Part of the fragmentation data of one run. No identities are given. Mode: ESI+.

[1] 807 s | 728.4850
strong (>30%): 211.104 649.436 143.075 557.904 645.312 618.934 527.748 263.241 277.211 437.275 584.533 391.204 495.831 665.415 697.454

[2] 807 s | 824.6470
strong (>30%): 824.659
medium (5-30%): 806.609 771.613 214.138 299.276 369.379 688.967 553.434 665.553 227.203 512.256

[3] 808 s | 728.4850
strong (>30%): 728.495
medium (5-30%): 326.970 688.449 260.049 460.961 601.523
weak (<5%): 421.239 703.378 669.485 702.526 687.424 295.163 518.541 672.355 582.475 236.070 577.515 720.842

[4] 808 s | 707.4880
strong (>30%): 707.490 607.394
medium (5-30%): 588.433 663.456 665.482 350.957 616.409 385.296 664.467 649.536
weak (<5%): 690.390 332.226 432.142 662.441

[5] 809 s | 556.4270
strong (>30%): 133.089 169.167 279.092 89.059 79.058 97.105 177.122 205.114 335.165 327.212 370.107 177.108 223.209 308.714 122.102 277.153 486.185 177.100

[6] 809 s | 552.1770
strong (>30%): 355.075
medium (5-30%): 356.071 223.064 281.052 341.029 221.082 223.074 371.104 205.197 207.032 274.132 267.002 371.091 364.101 371.116 204.099 105.074 282.064 221.091 530.339 207.038 282.053 343.220
weak (<5%): 511.426 342.023 429.084 266.982 268.006 372.103 430.087 470.941 147.065 261.227 513.455

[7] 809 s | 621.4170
strong (>30%): 621.417
medium (5-30%): 327.249 581.430
weak (<5%): 564.433 167.108 603.559 185.135 311.318 435.283 176.954 484.354 133.087 619.504 310.280 577.396

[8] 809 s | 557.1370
strong (>30%): 279.095 177.111 89.064 371.217 265.165 468.108 134.089 231.139 471.190 327.193
medium (5-30%): 180.093 89.057 247.045 265.189

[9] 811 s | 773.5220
strong (>30%): 773.525
weak (<5%): 281.187 556.349 327.252 438.324 771.911 87.048 234.193

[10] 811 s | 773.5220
strong (>30%): 773.522
medium (5-30%): 284.954 397.209 331.301 349.268 354.311
weak (<5%): 406.052 533.859 733.003 733.921 768.836 207.065 299.711 716.538

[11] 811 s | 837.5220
strong (>30%): 837.511
medium (5-30%): 117.088 208.031 783.469 307.222 297.133 109.108 774.608 358.071 489.058 503.368 798.492 467.325 511.388 624.404

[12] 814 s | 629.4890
strong (>30%): 629.493
medium (5-30%): 423.197 255.094 551.391 181.160 588.496 510.365 185.188 345.213 514.306 397.238 101.099 177.118 109.102 123.120 541.504
weak (<5%): 157.089 330.312 357.227 574.286

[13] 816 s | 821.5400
strong (>30%): 821.546
medium (5-30%): 281.059 274.199
weak (<5%): 250.172 416.042 439.288 509.383 124.110 435.324 618.383 438.250 124.078 407.274

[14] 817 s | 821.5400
strong (>30%): 821.544
weak (<5%): 604.378 786.568 657.727 653.411 494.406 654.412 741.675 112.075 747.588 110.070

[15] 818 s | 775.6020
strong (>30%): 775.611
medium (5-30%): 355.072 264.138 596.658 655.400
weak (<5%): 502.321 281.042 530.286 446.282 100.113 197.076 445.100 503.327 679.445 163.031 238.104 621.428 663.463

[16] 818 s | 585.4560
strong (>30%): 133.087 447.283 151.043 195.131
medium (5-30%): 229.199 530.386 403.207 445.165 557.355 571.718 101.060 529.309 542.373 545.008 178.120

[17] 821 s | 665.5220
strong (>30%): 665.531
medium (5-30%): 340.265 338.243
weak (<5%): 608.518 609.375 115.961 388.390 398.213 209.134 310.300 554.349 553.313 441.148 583.448

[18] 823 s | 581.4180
strong (>30%): 549.035 564.526 553.314 379.291 554.346

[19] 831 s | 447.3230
strong (>30%): 149.023
medium (5-30%): 344.025 124.124 341.018 237.155 154.099 447.328 343.005 121.028
weak (<5%): 147.062 151.098 150.063 327.999 171.109 342.012 427.309 209.030 142.040 207.037

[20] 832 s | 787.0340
strong (>30%): 752.489 768.450 433.278 65.894 231.154
medium (5-30%): 147.070 249.180 505.370 618.457 731.460

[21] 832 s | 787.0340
strong (>30%): 787.028
medium (5-30%): 124.089 385.247 471.131 578.418 486.376
weak (<5%): 179.140 191.129

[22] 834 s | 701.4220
strong (>30%): 701.413
medium (5-30%): 292.195 415.260

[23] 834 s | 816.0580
strong (>30%): 816.059
weak (<5%): 629.282 643.358 667.124 504.150 107.086 261.186 161.135 734.928 342.270 463.916 731.575

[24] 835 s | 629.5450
strong (>30%): 629.544
medium (5-30%): 69.047 417.253 415.288 283.262 395.304 573.396 96.082 134.094 594.412 617.845

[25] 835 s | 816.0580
strong (>30%): 816.060
weak (<5%): 483.230 99.079 799.091 626.202 800.699 569.374 800.542 441.328 518.401 205.024 721.726 788.514

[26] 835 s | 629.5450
strong (>30%): 133.090 356.078 239.151 617.760 236.062 447.284 503.322 115.075 619.409

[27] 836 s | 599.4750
strong (>30%): 133.087 453.843 474.458 539.360
medium (5-30%): 237.143 353.319 415.264 507.341 177.105 229.042 571.353

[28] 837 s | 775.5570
strong (>30%): 730.458 505.335 572.328 275.200 714.663
medium (5-30%): 661.453 519.316 758.538 297.092 613.883

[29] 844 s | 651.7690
strong (>30%): 283.219 197.143 607.585 117.095 534.996 578.566 335.302 447.292 381.741 438.292 157.102 561.538 409.272 561.351 590.517 211.240 331.204 379.736

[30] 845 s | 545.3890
strong (>30%): 313.294 437.339 517.294 296.179 528.467 114.128 255.049 516.413

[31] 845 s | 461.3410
strong (>30%): 149.024
medium (5-30%): 149.033 150.022 154.969 417.028
weak (<5%): 93.033 289.144 387.145 403.004

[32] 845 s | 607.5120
strong (>30%): 341.334 534.492 563.372 453.276 562.387

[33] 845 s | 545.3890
strong (>30%): 143.130 499.384 340.092 501.300 463.380

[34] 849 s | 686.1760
strong (>30%): 355.074 431.092 356.067 355.059 223.064 429.096
medium (5-30%): 430.087 281.052 371.097 341.009 429.079 297.089 371.111 357.073 372.104 342.020 343.017 344.017 282.053 207.038 281.038 221.081 282.065 373.102
weak (<5%): 373.080 372.090 358.076 429.056 341.027 431.063 223.090 430.114 264.231 296.112 445.105 222.069

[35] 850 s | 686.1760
strong (>30%): 355.071 223.067 431.085 371.101
medium (5-30%): 281.054 356.073 341.022 343.018 429.089 297.081 431.102 429.106 357.060 430.085 357.082 432.106 225.053 372.095 432.088 429.077 430.104 298.085 358.084 371.121
weak (<5%): 266.991 372.109 341.041 221.087 343.006 686.180 282.055 356.051 445.127 207.031 222.093 221.070

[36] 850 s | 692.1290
strong (>30%): 692.134
medium (5-30%): 225.119 134.094 71.088
weak (<5%): 226.072 361.061 358.078 487.666 507.478 606.472

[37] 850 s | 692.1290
strong (>30%): 692.136
weak (<5%): 575.036 484.932 135.120 362.682 680.153 363.262 615.533 429.288 162.016 357.056 532.200 656.754

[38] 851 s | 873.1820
strong (>30%): 873.176
medium (5-30%): 388.175
weak (<5%): 627.018 89.065 441.313 524.289 832.915 846.622 288.126 508.105 634.429

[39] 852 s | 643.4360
strong (>30%): 472.330 543.554 459.266 221.141 479.375 575.409
medium (5-30%): 431.231 621.328

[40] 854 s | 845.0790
strong (>30%): 845.087
weak (<5%): 384.198 485.324 529.854 775.889 656.959 762.351 800.492 143.110 816.474 323.189 504.332 186.121 602.492

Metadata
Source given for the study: cover crops
Preparation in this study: Root exudates analyzed by UPLC coupled to Xevo G2-XS Q-TOF mass spectrometer in fast DDA mode.
Sample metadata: material: root exudate
Title: CoverCrop RootExudates LCMS/MS DDA
